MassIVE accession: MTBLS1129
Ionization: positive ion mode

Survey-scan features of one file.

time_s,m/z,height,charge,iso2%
167,492.652,8.4e3,-,-
167,443.828,6.7e3,-,-
167,554.273,5.5e3,-,-
167,369.860,5.2e3,-,-
167,492.853,5.1e3,-,-
167,882.565,4.5e3,-,-
167,615.310,4.4e3,2,-
167,443.430,7.7e3,-,-
167,596.315,8.2e3,3,-
167,245.135,5.0e3,-,-
167,451.213,4.6e3,-,-
168,501.284,8.9e3,2,-
168,609.814,5.3e3,2,-
168,443.268,8.5e3,1,-
169,126.990,5.2e3,-,-
169,433.985,2.1e4,-,-
169,434.233,2.0e4,-,-
169,255.945,1.3e4,-,-
169,429.480,1.0e4,2,-
169,469.257,9.6e3,2,-
169,434.482,9.5e3,-,-
169,429.727,9.4e3,-,-
169,443.472,7.3e3,-,-
169,443.717,6.5e3,-,-
169,590.954,6.2e3,3,-
169,429.734,8.7e3,-,-
169,695.037,4.7e3,3,-
169,867.450,4.6e3,-,-
170,305.222,1.3e4,1,-
170,147.034,5.0e3,-,-
170,481.261,3.2e4,-,-
170,459.277,8.1e3,-,-
170,498.947,6.5e3,3,-
170,601.324,5.0e3,-,-
170,629.970,4.6e3,-,-
171,307.484,1.1e4,2,-
171,451.743,1.1e4,2,-
171,451.995,1.0e4,-,-
171,539.788,5.5e3,2,-
171,431.998,5.2e3,-,-
171,466.264,4.5e3,-,-
171,601.984,8.7e3,3,-
171,663.006,6.0e3,3,-
172,526.309,1.1e4,2,-
172,554.265,6.5e3,-,-
172,538.531,5.7e3,-,-
172,541.750,4.9e3,2,-
172,538.780,4.9e3,-,-
172,565.603,1.1e4,3,-
172,394.203,7.0e3,-,-
172,625.666,2.1e4,3,-
172,402.690,2.1e4,2,-
172,785.393,2.0e4,2,-
172,402.938,1.9e4,-,-
172,536.579,1.6e4,1,-
172,470.252,1.1e4,-,-
172,479.239,8.0e3,-,-
172,537.251,7.2e3,-,-
172,478.989,6.6e3,-,-
172,322.355,5.6e3,-,-
172,290.941,5.2e3,-,-
173,474.909,1.9e4,3,-
173,454.238,1.1e4,3,-
173,516.309,5.8e3,1,-
173,416.226,5.2e3,-,-
173,804.372,4.9e3,2,-
173,531.258,4.6e3,3,-
173,892.557,4.4e3,-,-
173,393.952,2.3e4,-,-
173,185.022,5.1e3,-,-
173,577.553,6.2e3,2,-
173,577.302,5.1e3,2,-
174,681.377,5.4e3,2,-
174,502.515,5.0e3,-,-
174,648.842,5.0e3,2,-
174,342.204,4.9e3,-,-
174,407.457,6.1e3,-,-
174,407.705,5.7e3,-,-
174,703.370,5.3e3,1,-
174,112.977,1.6e4,-,-
174,445.260,4.8e3,-,-
175,520.332,2.7e4,1,-
175,525.287,1.9e4,-,-
175,224.072,4.7e3,-,-
176,477.919,5.7e3,-,-
176,331.648,5.4e3,-,-
176,532.623,2.0e4,3,-
176,541.289,8.8e3,2,-
176,423.136,7.2e3,2,-
176,532.616,1.9e4,3,-
176,633.820,1.3e4,2,-
176,507.262,8.0e3,-,-
176,515.952,4.9e3,-,-
176,507.862,4.9e3,-,-
176,506.761,4.8e3,-,-
177,634.071,1.9e4,2,-
177,599.854,7.0e3,2,-
177,515.046,4.6e3,-,-
177,400.240,1.0e4,3,-
177,507.458,8.1e3,-,-
